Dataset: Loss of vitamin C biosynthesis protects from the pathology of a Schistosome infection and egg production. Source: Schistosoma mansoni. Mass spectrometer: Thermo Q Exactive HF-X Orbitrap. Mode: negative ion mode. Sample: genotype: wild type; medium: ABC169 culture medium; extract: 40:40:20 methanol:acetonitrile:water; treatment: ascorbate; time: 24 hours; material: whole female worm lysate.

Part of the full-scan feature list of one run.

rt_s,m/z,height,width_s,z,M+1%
349,300.009,5.3e5,5,-,-
349,302.007,4.5e5,5,-,-
349,239.060,2.8e5,15,-,-
349,371.036,2.7e5,8,-,-
350,150.889,2.2e6,7,-,-
350,355.062,1.2e6,8,-,-
350,134.895,1.0e6,10,-,-
350,279.099,5.7e5,11,-,-
350,340.998,4.3e5,6,-,-
350,134.866,3.2e5,7,-,-
350,118.900,3.0e5,9,-,-
350,151.890,2.5e5,7,-,-
350,339.000,2.4e5,5,-,-
350,199.038,2.3e5,7,-,-
350,246.118,2.1e5,15,-,-
350,283.030,1.6e5,9,-,-
350,341.103,1.0e5,6,-,-
351,259.130,2.8e6,19,1,12
351,152.047,7.1e5,22,-,-
351,135.945,4.6e5,30,-,-
351,164.012,3.6e5,18,-,-
351,106.041,3.4e5,7,-,-
351,137.940,3.0e5,12,-,-
351,376.118,2.8e5,14,-,-
351,171.832,2.2e5,11,-,-
351,188.068,2.2e5,9,-,-
351,282.208,2.2e5,22,-,-
351,481.161,2.0e5,9,-,-
351,171.041,1.8e5,6,-,-
351,113.036,1.8e5,12,-,-
351,280.052,1.5e5,5,-,-
351,184.020,1.4e5,8,-,-
351,342.167,1.4e5,11,-,-
351,251.945,1.3e5,6,-,-
351,125.024,1.2e5,18,-,-
352,227.104,4.3e5,18,-,-
352,252.942,4.1e5,9,-,-
352,215.033,2.8e5,19,-,-
352,89.043,1.9e5,11,-,-
352,275.071,1.5e5,5,-,-
352,185.155,1.3e5,15,-,-
352,139.007,9.9e4,8,-,-
352,573.115,9.6e4,8,-,-
353,171.066,2.4e6,8,1,9
353,229.083,1.7e6,15,1,9
353,245.114,1.6e6,22,-,-
353,232.094,1.6e6,9,1,8
353,150.890,1.5e6,5,-,-
353,150.042,9.3e5,9,-,-
353,241.094,7.2e5,9,-,-
353,198.954,7.1e5,9,-,-
353,332.146,5.8e5,10,-,-
353,147.030,5.5e5,22,-,-
353,131.046,4.5e5,15,-,-
353,278.055,4.1e5,8,-,-
353,438.134,3.3e5,9,-,-
353,153.030,2.9e5,17,-,-
353,186.019,2.7e5,7,-,-
353,147.012,2.5e5,39,-,-
353,176.961,2.5e5,5,-,-
353,233.082,2.5e5,26,-,-
353,302.136,2.4e5,20,-,-
353,311.169,2.3e5,36,-,-
353,339.050,2.2e5,11,-,-
353,325.184,2.1e5,37,-,-
353,127.897,2.0e5,19,-,-
353,254.939,1.9e5,7,-,-
353,279.068,1.9e5,10,-,-
353,197.958,1.8e5,6,-,-
353,154.869,1.7e5,17,-,-
353,248.973,1.6e5,52,-,-
353,153.067,1.3e5,10,-,-
353,136.037,1.3e5,10,-,-
353,132.030,1.3e5,12,-,-
353,306.077,1.2e5,11,-,-
353,239.092,1.1e5,9,-,-
353,417.180,1.0e5,8,-,-
353,211.109,9.3e4,9,-,-
354,134.036,1.9e6,31,-,-
354,243.062,1.4e6,9,1,8
354,246.057,1.3e6,22,-,-
354,117.001,1.1e6,30,-,-
354,196.065,8.3e5,22,-,-
354,187.098,6.3e5,22,-,-
354,239.004,5.8e5,8,-,-
354,150.031,4.9e5,33,-,-
354,277.071,4.8e5,10,-,-
354,174.964,4.7e5,11,-,-
354,127.076,4.6e5,10,-,-
354,248.054,4.5e5,20,-,-
354,202.083,4.4e5,16,-,-
354,98.025,4.3e5,54,-,-
354,313.021,4.3e5,9,-,-
354,152.029,3.9e5,17,-,-
354,309.171,3.0e5,22,-,-
354,235.021,2.8e5,9,-,-
354,360.072,2.3e5,9,-,-
354,141.067,2.2e5,16,-,-
354,158.061,2.2e5,36,-,-
354,118.051,2.1e5,17,-,-
354,151.029,2.0e5,17,-,-
354,130.005,1.8e5,8,-,-
354,83.014,1.8e5,16,-,-
354,316.152,1.7e5,15,-,-
354,108.045,1.3e5,11,-,-
354,226.933,1.2e5,26,-,-
354,215.050,1.2e5,14,-,-
354,178.051,1.2e5,17,-,-
354,226.083,1.2e5,14,-,-
354,126.998,1.0e5,14,-,-
354,215.129,9.9e4,20,-,-
355,108.902,1.3e6,20,-,-
355,139.043,7.1e5,7,-,-
355,94.998,3.5e5,14,-,-
355,237.125,2.1e5,31,-,-
355,72.943,1.6e5,9,-,-
355,185.082,1.6e5,36,-,-
355,215.093,1.3e5,9,-,-
356,96.977,2.7e6,5,-,-
356,197.808,1.1e6,6,-,-
356,186.046,1.1e6,12,-,-
356,94.964,1.1e6,5,-,-
356,333.080,1.0e6,7,-,-
356,160.842,1.0e6,5,-,-
356,162.839,9.6e5,6,-,-
356,195.811,9.0e5,8,-,-
356,94.998,7.1e5,8,-,-
356,199.805,6.4e5,6,-,-
356,152.939,6.3e5,7,-,-
356,176.093,6.1e5,9,-,-
356,192.067,5.3e5,52,-,-
356,94.990,5.3e5,15,-,-
356,212.951,5.1e5,7,-,-
356,247.014,5.0e5,16,-,-
356,95.984,5.0e5,5,-,-
356,126.017,4.9e5,42,-,-
356,73.029,4.8e5,48,-,-
356,95.980,4.5e5,7,-,-
356,125.001,3.0e5,19,-,-
356,286.912,2.5e5,5,-,-
356,154.936,2.3e5,10,-,-
356,232.925,1.8e5,6,-,-
356,163.025,1.2e5,7,-,-
358,94.925,2.4e6,19,-,-
358,168.989,2.3e6,40,-,-
358,164.035,1.9e5,33,-,-
358,284.775,1.5e5,8,-,-
358,93.035,1.4e5,12,-,-
358,126.056,1.2e5,14,-,-
358,141.019,1.1e5,22,-,-
358,149.024,1.0e5,9,-,-
358,201.077,9.7e4,8,-,-
359,110.899,9.7e5,19,-,-
359,96.922,4.3e5,18,-,-
359,90.019,4.3e5,22,-,-
359,235.021,3.3e5,10,-,-
359,145.050,3.2e5,20,-,-
359,165.040,3.1e5,12,-,-
359,169.098,3.0e5,19,-,-
359,173.082,2.3e5,22,-,-
359,122.025,2.3e5,26,-,-
359,158.871,2.2e5,19,-,-
359,258.075,2.0e5,20,-,-
359,150.020,1.9e5,31,-,-
359,356.146,1.2e5,16,-,-
359,237.018,1.1e5,17,-,-
359,128.032,1.0e5,12,-,-
359,225.088,1.0e5,10,-,-
360,179.029,1.6e6,35,-,-
360,116.025,1.2e6,26,-,-
360,88.004,9.3e5,24,-,-
360,173.009,8.2e5,34,-,-
360,161.057,7.6e5,16,-,-
360,112.988,5.7e5,33,-,-
360,234.030,5.0e5,34,-,-
360,234.010,4.5e5,25,-,-
360,170.057,3.6e5,17,-,-
360,128.038,3.5e5,7,-,-
360,242.080,3.0e5,10,-,-
360,150.033,2.9e5,15,-,-
360,195.024,2.6e5,18,-,-
360,146.082,2.6e5,12,-,-
360,232.950,2.5e5,31,-,-
360,85.029,2.2e5,25,-,-
360,152.872,2.2e5,20,-,-
360,156.030,2.0e5,11,-,-
360,292.167,1.7e5,8,-,-
360,70.946,1.4e5,10,-,-
360,96.952,1.4e5,16,-,-
360,88.012,1.2e5,10,-,-
360,281.091,1.2e5,18,-,-
361,102.020,8.7e5,18,-,-
361,111.009,8.2e5,35,-,-
361,131.035,4.5e5,20,-,-
361,171.832,2.8e5,9,-,-
361,156.067,1.6e5,20,-,-
361,283.068,1.1e5,7,-,-
361,307.012,1.0e5,9,-,-
362,117.019,1.2e6,19,-,-
362,112.999,7.0e5,16,-,-
